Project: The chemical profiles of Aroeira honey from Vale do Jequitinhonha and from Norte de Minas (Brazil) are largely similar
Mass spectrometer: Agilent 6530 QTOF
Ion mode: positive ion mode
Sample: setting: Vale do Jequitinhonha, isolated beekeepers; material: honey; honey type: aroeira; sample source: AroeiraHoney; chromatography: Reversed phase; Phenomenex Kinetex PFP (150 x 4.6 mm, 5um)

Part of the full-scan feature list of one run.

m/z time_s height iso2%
283.109 521 1.0e3 -
293.149 521 1.6e3 -
405.166 521 1.5e3 -
304.126 521 1.5e3 -
193.931 521 1.1e3 -
161.060 522 1.4e3 -
114.057 522 1.1e3 -
138.964 522 1.1e3 -
286.117 522 9.5e2 -
201.123 522 1.0e3 -
166.088 522 9.8e2 -
256.108 523 1.3e3 -
304.130 523 1.0e3 -
149.094 523 1.1e3 -
234.148 523 9.9e2 -
349.131 523 9.5e2 -
158.060 524 4.0e3 -
211.088 524 2.3e3 -
104.107 524 9.8e2 -
373.182 524 2.8e3 -
345.042 524 1.3e3 -
134.942 524 1.0e3 -
233.135 524 1.0e3 -
271.107 525 2.4e3 -
152.981 525 1.4e3 -
382.149 525 1.0e3 -
104.009 525 9.6e2 -
194.117 525 1.0e3 -
313.179 526 1.0e3 -
108.080 526 1.5e3 -
355.071 526 1.2e3 -
265.023 526 1.2e3 -
152.904 526 9.9e2 -
105.034 527 2.0e3 -
376.103 527 1.7e3 -
297.238 527 1.5e3 -
291.133 527 9.7e2 -
279.159 527 1.4e3 -
234.151 527 1.1e3 -
441.802 527 9.7e2 -
127.039 528 1.5e3 -
333.146 528 1.2e3 -
154.976 528 9.9e2 -
155.155 528 3.4e3 -
149.059 528 1.8e3 -
376.198 528 1.4e3 -
211.151 529 1.1e3 -
313.122 529 1.1e3 -
169.123 529 1.9e3 -
123.118 529 1.7e3 -
243.093 529 1.7e3 -
141.958 529 1.5e3 -
151.112 529 1.5e3 -
387.142 529 1.3e3 -
209.115 530 2.8e3 -
315.155 530 2.3e3 -
245.078 530 1.3e3 -
290.159 530 1.0e3 -
232.132 530 3.1e3 -
109.100 530 2.4e3 -
222.147 530 2.0e3 -
303.144 530 1.4e3 -
126.949 530 1.0e3 -
335.102 530 1.0e3 -
311.138 530 9.4e2 -
119.049 531 1.9e3 -
393.298 531 1.8e3 -
441.298 531 1.1e3 -
216.124 531 1.0e3 -
208.991 531 3.3e3 -
300.980 531 2.6e3 -
159.041 531 2.6e3 -
329.168 531 1.8e3 -
275.126 531 1.7e3 -
253.029 531 1.6e3 -
193.016 531 1.2e3 -
119.051 531 1.1e3 -
407.139 531 1.1e3 -
127.075 531 1.0e3 -
425.054 532 2.5e3 -
238.979 532 2.4e3 -
403.072 532 2.4e3 -
300.977 532 2.3e3 -
264.981 532 2.2e3 -
254.951 532 2.2e3 -
275.131 532 1.9e3 -
431.068 532 1.8e3 -
356.081 532 1.6e3 -
207.033 532 1.6e3 -
222.151 532 1.5e3 -
225.033 532 1.5e3 -
365.107 532 1.4e3 -
102.507 532 1.2e3 -
217.107 532 1.1e3 -
210.960 532 9.7e2 -
567.119 532 2.7e3 -
223.000 532 2.3e3 -
414.270 532 1.8e3 -
369.082 532 1.7e3 -
607.110 532 1.5e3 -
